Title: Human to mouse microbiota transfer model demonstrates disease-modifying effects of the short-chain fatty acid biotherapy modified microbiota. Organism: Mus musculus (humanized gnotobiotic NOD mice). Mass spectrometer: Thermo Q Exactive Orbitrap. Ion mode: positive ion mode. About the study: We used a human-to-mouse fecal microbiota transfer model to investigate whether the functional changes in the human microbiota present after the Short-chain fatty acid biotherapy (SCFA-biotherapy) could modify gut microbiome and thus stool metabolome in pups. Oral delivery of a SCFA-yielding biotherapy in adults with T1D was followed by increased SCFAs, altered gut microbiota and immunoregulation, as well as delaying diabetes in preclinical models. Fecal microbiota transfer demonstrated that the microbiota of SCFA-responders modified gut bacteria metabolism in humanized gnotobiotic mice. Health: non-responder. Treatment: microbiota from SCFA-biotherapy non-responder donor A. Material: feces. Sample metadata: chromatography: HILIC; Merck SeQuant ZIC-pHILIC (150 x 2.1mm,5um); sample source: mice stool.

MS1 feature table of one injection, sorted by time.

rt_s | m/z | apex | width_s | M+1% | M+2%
893 | 102.0551 | 3.3e6 | 18 | - | -
893 | 256.0819 | 3.1e6 | 69 | - | -
893 | 148.0732 | 1.4e6 | 12 | - | -
893 | 149.0581 | 9.3e5 | 13 | - | -
894 | 176.0559 | 4.1e6 | 20 | - | -
894 | 308.0646 | 3.4e6 | 13 | - | -
894 | 351.1764 | 1.8e6 | 24 | 33 | -
894 | 395.2309 | 1.8e6 | 14 | - | -
894 | 358.2093 | 1.1e6 | 16 | - | -
895 | 293.1347 | 9.0e5 | 44 | - | -
896 | 282.1089 | 2.0e6 | 24 | - | -
896 | 112.0507 | 1.5e6 | 14 | - | -
897 | 280.1398 | 2.0e6 | 31 | - | -
897 | 176.1036 | 1.2e6 | 15 | - | -
897 | 304.1875 | 1.1e6 | 13 | - | -
897 | 447.1731 | 9.4e5 | 26 | - | -
898 | 306.1184 | 2.5e6 | 38 | 17 | -
898 | 361.1731 | 2.0e6 | 54 | - | -
898 | 219.0981 | 1.6e6 | 54 | - | -
898 | 404.1556 | 1.4e6 | 13 | - | -
898 | 132.1022 | 1.3e6 | 12 | - | -
898 | 435.2117 | 9.6e5 | 7 | - | -
898 | 402.1975 | 9.1e5 | 10 | - | -
899 | 283.1288 | 2.5e6 | 16 | - | -
899 | 206.0453 | 2.4e6 | 17 | - | -
899 | 316.1872 | 1.6e6 | 20 | 28 | -
899 | 310.1139 | 1.3e6 | 23 | - | -
899 | 158.0452 | 1.1e6 | 23 | - | -
900 | 132.0658 | 2.9e6 | 17 | - | -
900 | 290.1356 | 2.8e6 | 45 | - | -
900 | 369.2137 | 1.8e6 | 15 | - | -
900 | 343.1981 | 1.4e6 | 9 | - | -
900 | 160.1084 | 1.0e6 | 15 | - | -
900 | 335.0950 | 8.6e5 | 76 | - | -
901 | 190.1192 | 4.1e6 | 16 | - | -
901 | 146.0927 | 4.1e6 | 15 | - | -
901 | 432.2462 | 1.4e6 | 24 | - | -
901 | 375.1887 | 1.1e6 | 16 | - | -
901 | 264.0485 | 1.0e6 | 19 | - | -
901 | 153.0843 | 8.9e5 | 15 | - | -
901 | 240.1348 | 2.4e6 | 19 | - | -
901 | 419.2507 | 8.6e5 | 12 | - | -
902 | 466.2309 | 1.5e6 | 16 | - | -
902 | 341.1708 | 1.0e6 | 34 | - | -
902 | 295.1385 | 1.0e6 | 12 | - | -
903 | 224.0559 | 4.5e6 | 21 | - | -
903 | 188.0559 | 3.1e6 | 18 | - | -
903 | 434.2142 | 1.2e6 | 26 | - | -
904 | 236.1245 | 2.5e6 | 16 | - | -
904 | 169.0588 | 2.0e6 | 13 | - | -
904 | 332.1815 | 1.4e6 | 15 | - | -
905 | 262.1403 | 3.9e6 | 14 | - | -
905 | 264.1084 | 2.0e6 | 16 | - | -
905 | 425.2402 | 1.9e6 | 17 | 26 | -
906 | 288.1202 | 1.9e6 | 25 | - | -
906 | 416.2145 | 1.0e6 | 39 | - | -
906 | 319.1630 | 9.9e5 | 19 | - | -
907 | 285.1204 | 4.3e6 | 18 | 18 | -
907 | 272.1723 | 1.1e6 | 36 | - | -
907 | 429.2455 | 9.7e5 | 32 | - | -
909 | 120.0658 | 4.3e6 | 22 | - | -
909 | 228.0512 | 9.6e5 | 24 | - | -
909 | 272.1340 | 8.7e5 | 14 | - | -
910 | 342.1257 | 2.4e6 | 13 | 24 | -
910 | 334.1609 | 2.2e6 | 49 | - | -
910 | 385.1536 | 1.3e6 | 20 | - | -
910 | 533.2939 | 1.2e6 | 13 | - | -
910 | 340.1874 | 9.3e5 | 37 | - | -
911 | 244.2024 | 1.7e6 | 17 | - | -
911 | 398.2036 | 9.4e5 | 18 | - | -
912 | 241.0822 | 1.2e6 | 16 | - | -
912 | 88.0394 | 9.7e5 | 22 | - | -
912 | 335.0644 | 4.2e6 | 18 | 15 | -
913 | 267.1133 | 1.4e6 | 83 | - | -
913 | 116.0344 | 1.1e6 | 18 | - | -
914 | 354.2028 | 2.9e6 | 16 | - | -
914 | 399.2326 | 9.3e5 | 12 | - | -
914 | 234.1089 | 8.6e5 | 16 | - | -
915 | 313.1395 | 1.2e6 | 33 | - | -
915 | 339.1069 | 8.9e5 | 19 | - | -
916 | 245.1137 | 2.2e6 | 16 | - | -
916 | 97.9914 | 2.0e6 | 37 | - | -
916 | 291.1551 | 1.7e6 | 33 | - | -
917 | 118.0766 | 3.0e6 | 11 | - | -
917 | 139.0555 | 2.1e6 | 16 | - | -
917 | 336.0482 | 1.3e6 | 14 | - | -
917 | 323.1326 | 1.2e6 | 17 | - | -
917 | 363.1765 | 1.2e6 | 26 | - | -
918 | 266.0876 | 4.4e6 | 17 | - | -
918 | 118.0952 | 4.2e6 | 15 | - | -
918 | 118.1009 | 3.3e6 | 12 | - | -
918 | 174.0878 | 2.6e6 | 25 | - | -
919 | 501.2303 | 4.3e6 | 16 | - | -
919 | 118.0688 | 1.7e6 | 11 | - | -
919 | 132.0771 | 1.3e6 | 11 | - | -
920 | 118.0795 | 3.4e6 | 10 | - | -
920 | 386.2034 | 1.7e6 | 9 | - | -
920 | 275.1360 | 1.4e6 | 17 | - | -
920 | 118.1190 | 1.4e6 | 17 | - | -
921 | 118.0516 | 1.5e6 | 13 | - | -
921 | 430.1925 | 1.1e6 | 18 | - | -
921 | 570.4235 | 9.6e5 | 14 | - | -
922 | 119.0837 | 2.2e6 | 15 | - | -
922 | 232.0457 | 1.8e6 | 11 | - | -
922 | 502.2342 | 1.1e6 | 16 | - | -
922 | 493.2815 | 1.0e6 | 44 | - | -
922 | 373.1605 | 9.0e5 | 20 | - | -
922 | 162.0765 | 3.3e6 | 25 | - | -
922 | 315.1785 | 9.9e5 | 17 | - | -
922 | 424.2186 | 9.2e5 | 20 | - | -
923 | 497.3036 | 3.2e6 | 71 | - | -
923 | 296.1609 | 1.6e6 | 29 | - | -
923 | 205.0824 | 1.5e6 | 20 | - | -
923 | 326.1713 | 1.2e6 | 24 | - | -
924 | 118.0722 | 4.3e6 | 13 | - | -
924 | 130.1592 | 2.5e6 | 37 | - | -
924 | 145.0498 | 2.3e6 | 34 | - | -
924 | 139.0685 | 1.7e6 | 14 | - | -
924 | 344.2548 | 1.0e6 | 16 | - | -
925 | 330.1400 | 2.5e6 | 43 | - | -
925 | 447.2092 | 1.5e6 | 22 | - | -
925 | 127.0256 | 9.7e5 | 19 | - | -
926 | 148.0041 | 2.8e6 | 16 | - | -
926 | 266.1237 | 2.6e6 | 19 | - | -
926 | 330.1754 | 9.5e5 | 20 | - | -
926 | 244.1295 | 9.2e5 | 16 | - | -
926 | 405.1721 | 9.0e5 | 17 | - | -
927 | 248.0591 | 2.1e6 | 18 | - | -
927 | 303.1309 | 1.8e6 | 18 | - | -
927 | 143.0488 | 1.5e6 | 16 | - | -
927 | 251.0369 | 1.1e6 | 8 | - | -
927 | 127.0393 | 1.1e6 | 21 | - | -
927 | 298.1497 | 1.1e6 | 16 | - | -
927 | 263.1240 | 1.0e6 | 16 | - | -
927 | 460.2036 | 9.3e5 | 13 | - | -
928 | 180.0871 | 4.0e6 | 93 | - | -
928 | 203.1144 | 3.5e6 | 15 | - | -
928 | 345.1649 | 3.1e6 | 16 | - | -
928 | 415.1465 | 2.6e6 | 15 | 25 | -
928 | 212.1217 | 2.3e6 | 16 | 34 | -
928 | 128.0180 | 2.1e6 | 15 | - | -
929 | 352.1605 | 8.7e5 | 27 | - | -
929 | 227.1141 | 8.6e5 | 15 | - | -
930 | 471.2467 | 9.1e5 | 15 | - | -
931 | 403.1348 | 3.3e6 | 23 | - | -
931 | 422.1064 | 3.2e6 | 37 | - | -
931 | 318.1300 | 2.5e6 | 36 | - | -
931 | 276.1654 | 1.1e6 | 17 | - | -
931 | 254.1506 | 9.5e5 | 28 | - | -
931 | 110.0602 | 8.9e5 | 26 | - | -
931 | 186.0751 | 8.9e5 | 20 | - | -
932 | 129.0549 | 2.0e6 | 22 | - | -
932 | 238.0455 | 1.3e6 | 16 | - | -
932 | 346.0099 | 1.1e6 | 27 | - | -
932 | 111.0442 | 9.7e5 | 24 | - | -
932 | 162.0877 | 9.2e5 | 13 | - | -
933 | 245.1498 | 8.9e5 | 12 | - | -
933 | 128.0708 | 4.0e6 | 27 | - | -
933 | 205.1189 | 3.0e6 | 17 | - | -
933 | 310.1767 | 1.7e6 | 25 | - | -
933 | 277.1400 | 1.4e6 | 34 | - | -
934 | 283.1409 | 1.8e6 | 14 | - | -
934 | 436.1845 | 1.8e6 | 30 | - | -
934 | 285.1444 | 1.6e6 | 16 | - | -
934 | 224.0670 | 1.3e6 | 16 | - | -
934 | 327.1550 | 1.3e6 | 39 | - | -
934 | 380.1827 | 1.2e6 | 10 | - | -
935 | 435.1917 | 4.3e6 | 28 | - | -
936 | 184.0280 | 1.3e6 | 14 | - | -
937 | 406.2192 | 1.2e6 | 13 | - | -
937 | 272.1600 | 1.2e6 | 17 | - | -
937 | 241.1186 | 9.1e5 | 24 | - | -
938 | 323.1455 | 1.8e6 | 25 | - | -
938 | 299.1605 | 1.3e6 | 15 | - | -
938 | 304.1508 | 1.2e6 | 17 | - | -
938 | 288.1200 | 9.6e5 | 26 | - | -
938 | 418.2304 | 9.4e5 | 15 | - | -
939 | 330.2028 | 3.9e6 | 16 | 24 | -
939 | 337.1609 | 3.3e6 | 19 | 23 | -
939 | 452.2152 | 1.9e6 | 16 | - | -
939 | 374.0966 | 1.6e6 | 16 | - | -
939 | 358.1223 | 1.2e6 | 16 | - | -
939 | 218.1220 | 9.6e5 | 16 | - | -
939 | 273.1394 | 9.2e5 | 14 | - | -
940 | 269.1864 | 1.9e6 | 37 | - | -
940 | 195.0294 | 1.3e6 | 16 | - | -
941 | 319.1489 | 1.4e6 | 18 | - | -
941 | 297.0965 | 1.2e6 | 14 | - | -
942 | 246.1090 | 2.3e6 | 18 | - | -
942 | 150.0765 | 1.3e6 | 19 | - | -
942 | 288.1386 | 8.8e5 | 15 | - | -
942 | 410.2147 | 8.8e5 | 6 | - | -
943 | 264.6192 | 1.1e6 | 19 | 43 | -
944 | 316.1871 | 9.6e5 | 18 | - | -
944 | 398.1331 | 2.0e6 | 12 | - | -
944 | 290.0878 | 1.5e6 | 29 | - | -
945 | 117.0549 | 1.1e6 | 14 | - | -
945 | 231.0981 | 1.1e6 | 15 | - | -
946 | 445.1935 | 2.3e6 | 34 | 36 | -
946 | 360.1760 | 1.7e6 | 17 | - | -
